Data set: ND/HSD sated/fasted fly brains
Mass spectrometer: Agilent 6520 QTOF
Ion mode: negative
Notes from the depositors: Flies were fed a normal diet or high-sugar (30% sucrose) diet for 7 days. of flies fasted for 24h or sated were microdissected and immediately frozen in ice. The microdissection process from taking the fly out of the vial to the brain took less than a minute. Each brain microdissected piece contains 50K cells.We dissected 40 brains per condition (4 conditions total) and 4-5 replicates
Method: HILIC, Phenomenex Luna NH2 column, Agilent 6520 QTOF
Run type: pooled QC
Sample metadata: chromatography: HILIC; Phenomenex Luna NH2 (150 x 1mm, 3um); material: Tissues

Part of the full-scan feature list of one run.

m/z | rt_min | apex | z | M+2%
354.853 | 2.67 | 7.1e2 | - | -
528.291 | 2.69 | 2.1e3 | - | -
588.296 | 2.69 | 1.9e3 | - | -
409.236 | 2.69 | 1.9e3 | - | -
526.314 | 2.69 | 1.7e3 | - | -
478.291 | 2.69 | 1.5e3 | - | -
279.245 | 2.69 | 1.2e3 | - | -
487.340 | 2.69 | 8.7e2 | - | -
282.275 | 2.70 | 1.5e3 | - | -
300.272 | 2.70 | 1.2e3 | - | -
199.169 | 2.72 | 9.6e2 | - | -
373.112 | 2.72 | 9.2e2 | - | -
173.957 | 2.74 | 2.1e3 | - | -
210.914 | 2.74 | 1.6e3 | - | -
349.070 | 2.74 | 1.2e3 | - | -
193.061 | 2.74 | 9.9e2 | - | -
346.179 | 2.74 | 8.7e2 | - | -
247.045 | 2.74 | 8.2e2 | - | -
215.049 | 2.75 | 1.8e3 | - | -
265.160 | 2.75 | 7.5e2 | - | -
176.984 | 2.75 | 7.2e2 | - | -
386.817 | 2.75 | 7.0e2 | - | -
194.080 | 2.77 | 1.1e3 | - | -
784.490 | 2.77 | 9.0e2 | - | -
437.342 | 2.79 | 2.0e3 | - | -
132.936 | 2.79 | 1.0e3 | - | -
336.898 | 2.79 | 9.1e2 | - | -
623.574 | 2.79 | 8.6e2 | - | -
176.981 | 2.80 | 7.6e2 | - | -
192.903 | 2.84 | 8.7e2 | - | -
810.538 | 2.85 | 8.5e2 | - | -
466.326 | 2.85 | 7.5e2 | - | -
826.514 | 2.87 | 9.7e2 | - | -
120.041 | 2.87 | 9.1e2 | - | -
748.553 | 2.87 | 7.2e2 | - | -
283.263 | 2.89 | 2.0e3 | - | -
674.511 | 2.89 | 1.5e3 | 1 | -
798.498 | 2.89 | 1.3e3 | 1 | -
752.561 | 2.89 | 7.8e2 | - | -
676.528 | 2.90 | 1.5e3 | - | -
662.472 | 2.92 | 1.7e3 | 1 | -
253.218 | 2.92 | 1.2e3 | - | -
824.513 | 2.92 | 8.6e2 | - | -
254.906 | 2.92 | 7.9e2 | - | -
796.484 | 2.92 | 7.8e2 | - | -
662.479 | 2.94 | 1.5e3 | - | -
969.002 | 2.94 | 8.6e2 | - | -
797.511 | 2.95 | 8.6e2 | - | -
800.495 | 3.00 | 8.1e2 | - | -
696.318 | 3.04 | 1.0e3 | - | -
278.248 | 3.05 | 1.5e3 | - | -
235.181 | 3.05 | 1.5e3 | - | -
156.947 | 3.07 | 1.4e3 | - | -
155.948 | 3.07 | 8.4e2 | - | -
177.042 | 3.09 | 1.1e3 | - | -
227.201 | 3.09 | 8.6e2 | - | -
697.299 | 3.09 | 7.3e2 | - | -
215.048 | 3.10 | 1.2e3 | - | -
285.047 | 3.12 | 1.3e3 | - | -
611.400 | 3.12 | 8.9e2 | 1 | -
253.025 | 3.12 | 7.3e2 | - | -
709.525 | 3.15 | 1.3e3 | - | -
270.879 | 3.15 | 1.2e3 | - | -
609.383 | 3.17 | 9.7e2 | 1 | -
609.378 | 3.19 | 1.1e3 | 1 | -
212.074 | 3.19 | 7.0e2 | - | -
134.046 | 3.20 | 2.1e3 | - | -
233.046 | 3.20 | 9.5e2 | - | -
634.499 | 3.22 | 1.8e3 | - | -
326.110 | 3.24 | 1.2e3 | - | -
681.494 | 3.24 | 1.1e3 | - | -
292.890 | 3.24 | 7.7e2 | - | -
319.150 | 3.25 | 7.1e2 | - | -
266.091 | 3.27 | 8.5e2 | - | -
477.327 | 3.27 | 8.0e2 | - | -
653.463 | 3.27 | 7.8e2 | 1 | -
121.029 | 3.29 | 8.4e2 | - | -
459.286 | 3.29 | 8.2e2 | - | -
527.303 | 3.30 | 1.4e3 | 1 | -
990.786 | 3.30 | 7.0e2 | - | -
194.938 | 3.32 | 1.3e3 | - | -
677.522 | 3.34 | 1.2e3 | - | -
302.066 | 3.34 | 1.2e3 | - | -
596.332 | 3.35 | 1.8e3 | 1 | -
703.541 | 3.35 | 1.6e3 | - | -
603.449 | 3.35 | 1.3e3 | 1 | -
966.784 | 3.35 | 1.0e3 | 1 | -
256.237 | 3.35 | 7.0e2 | - | -
279.038 | 3.37 | 1.9e3 | - | -
243.063 | 3.37 | 1.2e3 | - | -
1001.246 | 3.37 | 1.2e3 | 1 | 33
964.773 | 3.37 | 8.2e2 | 1 | -
1034.994 | 3.37 | 8.0e2 | - | -
992.802 | 3.39 | 8.5e2 | - | -
247.045 | 3.40 | 1.9e3 | - | -
302.064 | 3.40 | 1.1e3 | - | -
508.336 | 3.40 | 8.1e2 | - | -
494.361 | 3.42 | 1.5e3 | - | -
649.491 | 3.42 | 1.0e3 | - | -
156.949 | 3.42 | 9.1e2 | - | -
